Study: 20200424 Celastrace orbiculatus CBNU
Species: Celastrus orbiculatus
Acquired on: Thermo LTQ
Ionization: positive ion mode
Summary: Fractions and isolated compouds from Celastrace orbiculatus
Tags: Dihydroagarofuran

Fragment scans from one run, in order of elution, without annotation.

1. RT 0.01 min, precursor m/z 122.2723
78.892:3 100.897:6 101.864:100 104.897:4 109.925:10

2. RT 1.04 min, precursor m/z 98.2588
88.788:13 89.406:100

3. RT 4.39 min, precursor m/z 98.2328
88.778:18 89.400:100

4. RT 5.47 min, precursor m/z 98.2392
88.766:22 89.400:100

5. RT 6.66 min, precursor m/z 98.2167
88.784:38 89.395:100

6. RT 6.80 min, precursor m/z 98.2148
88.761:37 89.369:100

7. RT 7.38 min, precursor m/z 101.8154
80.253:1 81.350:77 90.291:100 99.202:11

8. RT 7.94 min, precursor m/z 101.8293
81.393:70 90.283:100 99.205:10

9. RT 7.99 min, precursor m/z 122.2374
78.874:8 101.032:11 101.915:100 103.917:1 104.914:8 110.048:21 110.852:11

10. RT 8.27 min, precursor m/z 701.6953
457.477:14 591.570:12 592.619:7 657.730:23 658.792:12 683.638:100 684.679:79

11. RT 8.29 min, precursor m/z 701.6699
457.442:2 591.683:2 592.627:1 657.702:2 658.663:1 683.629:12 684.728:6 701.672:100

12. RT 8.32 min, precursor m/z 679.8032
209.119:4 210.133:2 226.112:2 326.405:3 336.338:5 337.276:2 417.468:1 435.403:19 436.420:5 452.459:4 453.473:5 471.548:1 552.683:1 562.532:2 563.610:1 569.604:1 643.621:2 644.689:2 661.648:100 662.661:37

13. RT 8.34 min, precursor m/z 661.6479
209.113:7 210.059:10 226.240:4 227.209:2 309.196:12 327.323:4 336.325:32 337.337:19 417.359:4 435.507:29 436.499:51 437.443:8 452.451:82 453.539:25 534.569:7 535.633:4 543.647:3 544.662:6 545.644:3 550.497:4 551.920:2 552.742:5 561.683:17 562.608:64 563.542:13 617.693:3 643.631:100 644.656:40

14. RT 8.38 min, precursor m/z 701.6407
457.477:1 458.530:1 574.493:1 591.686:1 592.730:1 657.578:2 658.767:2 683.663:13 684.619:10 701.648:100

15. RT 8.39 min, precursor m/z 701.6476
457.404:1 458.418:1 591.611:2 592.522:1 657.684:2 658.665:1 683.612:11 684.661:5 701.639:100

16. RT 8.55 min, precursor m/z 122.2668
78.882:3 93.953:1 94.861:1 101.012:8 101.877:100 104.905:5 110.111:13

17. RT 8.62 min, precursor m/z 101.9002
81.326:83 90.304:100 99.126:14

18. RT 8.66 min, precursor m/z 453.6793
182.094:3 209.116:5 210.159:26 211.107:2 227.199:13 228.192:9 245.152:2 268.026:1 276.874:10 277.788:1 285.843:1 336.261:4 337.267:32 338.391:8 343.377:4 355.352:1 381.127:14 390.082:100 390.956:8 394.941:2 396.118:2 434.433:2 435.530:21 436.518:5

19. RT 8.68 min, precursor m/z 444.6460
163.105:2 182.086:7 209.131:23 210.179:46 211.170:6 226.229:45 227.204:29 228.085:10 253.242:2 267.751:11 277.058:8 309.316:3 322.253:7 326.392:22 327.270:3 336.327:64 337.390:26 338.249:13 339.939:12 340.959:16 381.080:64 382.059:8 385.706:7 389.656:3 394.823:100 427.281:2 434.421:5 436.474:33

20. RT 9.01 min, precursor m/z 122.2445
78.873:66 89.957:6 93.871:9 94.905:5 100.894:56 103.940:7 104.929:79 105.877:4 109.902:100 111.852:3

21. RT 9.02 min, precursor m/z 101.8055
81.262:77 90.272:100 99.200:12

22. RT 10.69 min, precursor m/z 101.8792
81.346:79 90.285:100 99.184:10

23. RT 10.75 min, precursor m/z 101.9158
81.365:71 90.302:100 99.128:11

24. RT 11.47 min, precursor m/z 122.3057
78.901:2 101.857:100 104.943:4

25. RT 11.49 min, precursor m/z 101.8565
81.334:79 90.339:100 99.093:10

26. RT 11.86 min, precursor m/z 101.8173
81.366:72 90.289:100 99.075:10

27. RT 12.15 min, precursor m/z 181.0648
80.896:3 92.949:2 94.932:13 106.949:18 108.987:3 118.991:3 121.010:12 122.963:8 124.940:4 134.963:99 136.974:5 138.937:15 139.932:4 145.026:19 153.043:9 163.058:100

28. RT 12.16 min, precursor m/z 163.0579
68.900:1 92.958:5 106.984:40 118.952:13 120.974:35 134.986:92 145.019:100

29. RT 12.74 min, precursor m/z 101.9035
81.341:65 90.303:100 99.126:10

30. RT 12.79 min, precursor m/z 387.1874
118.893:15 126.921:27 136.950:8 144.966:12 157.075:2 185.096:3 203.049:4 223.176:1 233.107:20 245.096:12 263.099:46 265.096:29 281.124:100 369.236:26

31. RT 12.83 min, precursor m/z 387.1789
118.920:21 126.848:29 137.007:8 144.962:10 157.043:1 172.921:2 185.206:1 203.104:5 214.956:3 223.144:3 233.022:15 245.113:14 263.121:59 265.210:28 281.175:100 283.169:1 369.199:31

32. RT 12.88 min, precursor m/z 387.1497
118.964:17 126.939:22 136.967:5 144.902:8 172.969:3 203.145:7 214.755:2 220.966:3 223.161:2 233.136:17 245.027:12 263.159:53 265.154:25 267.206:1 281.135:100 369.247:25

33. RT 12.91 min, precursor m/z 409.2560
217.147:2 229.136:3 235.247:1 239.159:2 245.112:2 251.230:3 261.238:2 271.175:2 289.160:100 290.143:18 295.208:1 309.206:2 313.344:1 321.398:2 331.014:5 333.391:1 349.202:8 351.201:2 355.423:2 363.206:8 368.277:13 373.143:5 377.404:8 379.240:9 380.861:2 386.127:3 391.269:23 392.268:2

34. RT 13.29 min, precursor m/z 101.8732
81.334:80 90.338:100 99.205:11

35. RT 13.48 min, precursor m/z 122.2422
78.882:8 93.915:1 95.111:1 101.852:100 105.971:1

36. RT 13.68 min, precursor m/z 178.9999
92.924:13 94.905:2 106.959:19 108.882:1 118.942:1 120.938:17 122.867:5 133.014:29 134.955:10 136.994:5 150.961:3 161.026:100

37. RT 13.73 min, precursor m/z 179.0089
92.865:12 106.960:17 108.982:1 119.024:2 120.883:18 122.968:2 133.024:27 134.966:10 137.026:4 150.945:2 161.045:100

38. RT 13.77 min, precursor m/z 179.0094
92.900:13 106.960:15 118.997:1 120.956:18 122.924:1 133.032:26 135.078:8 136.906:4 151.034:1 161.004:100

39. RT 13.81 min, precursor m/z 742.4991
349.278:2 407.384:2 431.470:2 447.414:1 449.341:18 461.402:6 487.422:1 531.324:1 621.493:2 639.492:14 657.597:84 675.462:100 689.536:4 693.435:2 707.257:3 724.430:2

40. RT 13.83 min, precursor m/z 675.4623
265.204:8 331.141:2 349.379:2 387.464:5 405.341:7 419.388:1 429.503:1 447.425:1 449.426:11 461.437:10 479.332:1 487.481:2 495.433:1 497.408:2 513.437:4 515.616:10 603.531:3 621.518:13 639.624:29 657.507:100

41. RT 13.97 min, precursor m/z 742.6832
349.385:2 407.406:2 449.344:16 461.429:6 487.466:1 531.326:1 621.598:3 639.489:14 657.527:78 671.593:1 675.482:100 689.480:4 693.619:2 707.612:2

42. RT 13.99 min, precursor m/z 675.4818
247.171:1 253.280:1 265.121:4 331.249:2 349.332:2 387.159:1 405.326:4 407.169:1 413.452:1 431.434:2 435.402:1 443.466:1 447.387:2 449.311:12 461.486:9 479.400:2 487.325:1 497.554:2 513.400:2 515.449:8 530.993:1 585.443:1 603.578:2 621.612:12 639.488:27 657.597:100

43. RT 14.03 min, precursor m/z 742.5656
349.212:2 407.432:2 449.365:16 461.378:5 487.429:1 531.384:1 621.633:2 639.536:14 657.513:79 675.465:100 689.472:4 693.620:1 707.435:2

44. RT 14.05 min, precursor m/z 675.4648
265.209:6 331.294:1 349.237:3 387.347:1 405.405:5 407.403:2 431.437:2 435.372:3 447.210:3 449.357:10 461.403:9 469.433:1 477.528:1 479.476:1 487.455:1 497.346:2 513.433:2 515.368:8 603.644:2 621.595:9 639.604:25 657.514:100

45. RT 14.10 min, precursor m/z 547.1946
157.031:5 159.030:34 173.061:4 174.981:8 176.963:3 189.172:6 190.924:2 199.076:23 208.869:2 217.161:100 235.197:17 281.151:10 303.227:3 321.171:3 333.039:3 335.180:6 339.238:41 357.114:3 361.146:3 375.177:2 393.215:6 403.458:2 425.158:13 457.271:3 500.787:2 515.267:4 529.375:38 530.483:11

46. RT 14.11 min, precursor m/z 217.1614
92.959:2 96.950:2 104.961:3 108.994:5 111.004:2 118.977:6 121.066:2 124.994:1 130.979:16 132.979:3 135.021:3 136.915:2 142.985:7 144.998:11 147.028:17 157.036:28 159.019:25 161.099:16 172.930:22 175.110:100 189.125:41 199.186:78

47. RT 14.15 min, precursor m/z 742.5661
349.281:2 407.415:2 449.442:15 461.485:5 531.357:1 621.526:2 639.569:11 657.544:82 671.564:1 675.483:100 689.461:3 707.492:3

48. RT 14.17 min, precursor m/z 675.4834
265.164:4 313.289:1 321.288:1 331.308:2 347.297:1 387.307:2 405.304:5 431.478:2 443.352:1 449.377:10 461.476:7 469.331:2 479.448:2 487.428:2 495.493:1 497.519:4 515.403:5 531.449:2 533.324:1 603.483:3 621.563:12 639.559:24 657.513:100 658.132:1

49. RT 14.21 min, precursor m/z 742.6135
349.235:3 407.360:2 431.375:1 447.510:1 449.324:13 461.462:6 621.652:2 639.551:10 657.503:72 675.512:100 689.556:2 707.455:2

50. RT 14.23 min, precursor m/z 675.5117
265.239:4 293.218:1 331.273:2 349.273:2 351.368:1 387.378:3 405.316:6 431.312:2 443.436:1 447.310:1 449.394:11 461.391:9 479.507:1 489.498:2 497.483:4 513.506:1 515.501:6 603.638:4 621.598:9 639.594:35 657.485:100

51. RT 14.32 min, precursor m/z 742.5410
349.284:2 407.326:3 449.411:16 461.479:4 515.437:1 531.242:1 621.618:3 639.579:12 657.561:77 675.503:100 689.556:4 693.586:1 707.294:3
